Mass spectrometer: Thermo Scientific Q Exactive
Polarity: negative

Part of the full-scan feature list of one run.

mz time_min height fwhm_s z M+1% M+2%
223.129 5.85 5.9e5 9 - - -
839.045 5.85 5.5e5 7 - - -
932.025 5.85 4.1e5 4 - - -
537.016 5.85 3.8e5 9 - - -
280.979 5.85 3.4e5 9 - - -
225.024 5.86 2.0e6 16 - - -
715.540 5.86 6.9e5 9 - - -
118.970 5.86 5.6e5 15 - - -
757.043 5.86 5.4e5 6 - - -
390.034 5.86 4.5e5 11 - - -
141.071 5.87 5.7e6 4 1 4 -
809.022 5.87 5.3e5 15 - - -
472.036 5.87 4.5e5 7 - - -
921.047 5.87 4.0e5 6 - - -
140.963 5.88 1.0e7 10 1 4 -
305.193 5.91 1.7e6 13 1 9 -
387.269 5.91 1.1e6 13 - - -
469.352 5.91 5.9e5 12 1 10 -
645.016 5.91 4.7e5 10 - - -
850.023 5.91 4.2e5 14 2 82 -
141.017 5.92 8.6e8 21 1 0 1
142.020 5.92 3.9e7 21 1 19 -
223.126 5.92 1.4e6 13 - - -
985.008 5.92 4.2e5 16 - - -
364.060 5.96 9.1e5 14 - - -
492.990 5.96 8.0e5 17 - - -
509.021 5.96 8.0e5 20 - - -
119.017 5.96 7.4e5 5 - - -
768.020 5.96 6.7e5 13 - - -
686.017 5.96 6.3e5 15 - - -
446.063 5.96 5.8e5 16 - - -
141.070 5.97 1.0e7 7 1 5 2
427.018 5.97 1.6e6 16 1 15 -
656.996 5.97 1.0e6 19 - - -
738.999 5.97 9.2e5 17 1 25 -
821.002 5.97 7.9e5 17 1 25 -
140.964 5.98 7.4e6 7 1 6 -
200.054 5.98 4.3e6 15 - - -
345.015 5.98 2.5e6 15 1 11 -
574.993 5.98 9.5e5 13 - - -
282.057 5.98 8.9e5 15 - - -
140.963 5.99 8.9e6 3 1 5 -
222.914 5.99 1.1e6 7 1 5 -
304.854 5.99 1.1e6 4 3 68 -
410.987 5.99 8.1e5 21 - - -
386.784 5.99 6.3e5 6 1 7 -
387.267 6.00 4.6e5 7 - - -
528.066 6.00 3.9e5 14 - - -
201.057 6.00 3.7e5 15 - - -
263.012 6.01 1.5e6 15 - - -
143.991 6.01 1.5e6 4 - - -
156.991 6.01 9.3e5 7 - - -
138.988 6.02 5.5e5 28 - - -
83.025 6.03 6.0e5 4 - - -
389.291 6.03 4.4e5 58 - - -
141.071 6.05 1.3e6 3 - - -
245.043 6.05 4.5e5 7 - - -
141.036 6.05 4.2e5 4 - - -
99.006 6.06 6.6e5 10 - - -
181.009 6.07 9.3e5 15 - - -
381.009 6.07 4.1e5 17 - - -
140.993 6.08 3.4e5 5 - - -
126.905 6.11 6.2e5 5 - - -
320.034 6.12 3.4e5 5 1 10 -
119.017 6.13 2.3e6 8 1 3 3
390.001 6.13 5.2e5 6 - - -
225.994 6.13 3.4e5 8 - - -
402.037 6.13 3.4e5 6 - - -
143.991 6.13 4.0e6 6 1 2 -
141.071 6.13 3.5e6 3 - - -
118.051 6.13 2.9e6 16 - - -
179.038 6.13 1.5e6 9 1 6 -
156.028 6.13 1.2e6 6 1 5 -
299.006 6.13 4.9e5 26 - - -
155.071 6.13 4.2e5 10 - - -
113.061 6.13 3.9e5 8 - - -
203.028 6.14 1.1e6 3 - - -
227.065 6.14 8.8e5 3 1 8 -
279.092 6.15 4.5e5 12 1 13 -
230.039 6.15 3.7e5 7 - - -
141.070 6.16 2.9e6 2 - - -
149.945 6.17 6.3e5 30 - - -
114.936 6.17 5.6e5 5 - - -
147.946 6.18 1.4e6 31 - - -
103.957 6.18 3.8e5 6 - - -
140.964 6.19 2.4e6 3 1 5 -
126.905 6.19 1.3e6 6 - - -
146.966 6.20 7.1e6 7 - - -
125.899 6.21 8.5e5 5 - - -
156.991 6.24 1.9e6 30 1 4 -
74.024 6.24 1.1e6 18 1 3 -
105.017 6.24 8.4e5 20 - - -
116.929 6.25 4.3e5 16 - - -
104.021 6.26 4.0e5 20 - - -
86.000 6.29 1.1e6 67 - - -
134.866 6.30 4.1e5 14 - - -
160.935 6.32 3.4e5 15 - - -
141.071 6.33 9.5e5 12 - - -
114.936 6.35 1.0e6 10 - - -
87.009 6.36 4.4e5 164 - - -
145.062 6.38 4.6e6 18 1 6 2
105.990 6.38 1.4e6 561 - - -
116.935 6.38 4.8e5 47 - - -
114.936 6.39 1.1e6 4 - - -
195.051 6.40 3.1e6 12 1 7 2
127.051 6.40 3.6e5 18 1 7 -
201.025 6.42 1.2e6 28 1 12 15
145.051 6.42 5.4e5 13 1 8 -
171.958 6.43 9.2e5 38 - - -
119.035 6.43 7.6e5 25 - - -
123.902 6.44 1.1e7 78 1 2 78
217.003 6.44 3.3e6 26 - - -
127.897 6.44 1.6e6 56 - - -
146.908 6.44 1.0e6 35 1 3 45
140.963 6.44 8.7e5 5 - - -
173.956 6.44 4.2e5 25 - - -
155.874 6.47 8.1e5 10 - - -
186.038 6.47 3.4e5 20 1 6 -
136.863 6.48 5.7e5 25 - - -
132.868 6.49 2.1e6 47 - - -
134.865 6.49 1.0e6 40 - - -
223.798 6.50 5.3e5 14 - - -
221.800 6.50 4.4e5 23 - - -
212.835 6.50 3.5e5 25 - - -
104.035 6.51 2.9e6 25 1 4 2
140.963 6.52 6.8e5 6 - - -
133.014 6.54 9.2e6 20 1 5 1
141.071 6.55 4.5e5 5 - - -
145.014 6.57 1.0e7 6 1 6 1
101.024 6.57 2.4e6 7 1 5 -
102.056 6.59 3.6e5 13 - - -
146.046 6.61 2.5e6 12 1 6 -
140.963 6.67 4.2e5 10 - - -
307.080 6.69 4.7e5 12 - - -
306.077 6.72 4.5e6 13 - - -
115.004 6.72 2.1e6 8 1 4 -
328.058 6.72 4.0e5 13 - - -
165.019 6.73 3.9e5 20 1 9 -
316.117 6.78 2.3e6 15 1 9 2
242.080 6.78 9.2e5 16 - - -
141.071 6.78 3.5e5 4 - - -
131.083 6.81 1.0e6 20 - - -
140.963 6.81 4.1e5 8 - - -
174.088 6.82 8.3e5 19 1 7 -
141.070 6.85 3.8e5 5 1 5 -
131.035 6.86 3.4e5 52 - - -
140.963 6.88 3.7e5 7 - - -
251.071 6.91 1.7e6 6 1 7 4
141.071 7.01 3.7e5 13 - - -
214.049 7.03 2.1e6 17 1 6 1
140.963 7.05 3.7e5 7 - - -
188.056 7.07 2.3e6 7 1 8 1
140.963 7.13 3.5e5 6 - - -
401.130 7.15 9.6e5 21 1 13 -
117.019 7.18 7.4e6 7 1 5 1
179.056 7.19 9.6e5 20 - - -
73.029 7.19 8.8e5 25 - - -
239.077 7.19 6.0e5 19 1 9 -
140.964 7.19 3.7e5 2 - - -
161.046 7.23 3.7e5 48 - - -
147.030 7.24 8.8e5 10 1 5 -
140.963 7.24 3.5e5 4 - - -
141.071 7.27 3.5e5 7 - - -
140.963 7.30 3.4e5 5 - - -
103.004 7.43 7.1e5 61 - - -
146.046 7.48 7.9e6 11 1 6 1
128.035 7.48 1.0e6 13 1 6 -
102.056 7.48 1.0e6 11 1 5 -
168.028 7.48 3.7e5 14 1 7 -
98.025 7.53 2.3e6 15 1 5 -
136.024 7.56 3.4e5 7 - - -
182.989 7.59 4.6e5 566 1 4 -
306.077 7.62 1.3e7 15 1 11 5
328.058 7.62 1.0e6 17 1 10 -
133.014 7.63 2.6e7 15 1 5 1
136.024 7.63 5.2e5 10 1 4 -
115.004 7.64 1.5e6 15 1 4 -
114.936 7.68 4.7e5 2 - - -
132.030 7.72 5.0e5 29 1 5 -
96.960 7.73 1.2e6 22 - - -
114.936 7.96 5.8e5 68 - - -
155.874 8.12 3.4e5 52 - - -
141.071 8.23 3.6e5 6 1 4 -
171.958 8.25 6.0e5 57 - - -
140.963 8.27 3.7e5 5 1 5 -
141.071 8.33 3.6e5 8 - - -
154.062 8.38 4.3e5 78 1 7 -
134.865 8.38 3.5e5 53 - - -
132.868 8.39 6.3e5 53 - - -
96.960 8.40 4.3e6 7 - - -
173.009 8.40 3.9e5 7 1 6 -
141.071 8.41 3.4e5 2 - - -
110.985 8.46 5.2e5 11 - - -
147.947 8.47 6.7e5 60 1 4 48
78.959 8.47 3.8e5 14 - - -
140.963 8.48 3.5e5 3 1 5 -
140.963 8.51 3.4e5 6 1 5 -
346.056 8.57 6.4e5 10 1 10 -
382.550 8.59 6.2e5 7 2 25 -
606.074 8.62 4.1e5 7 1 19 -
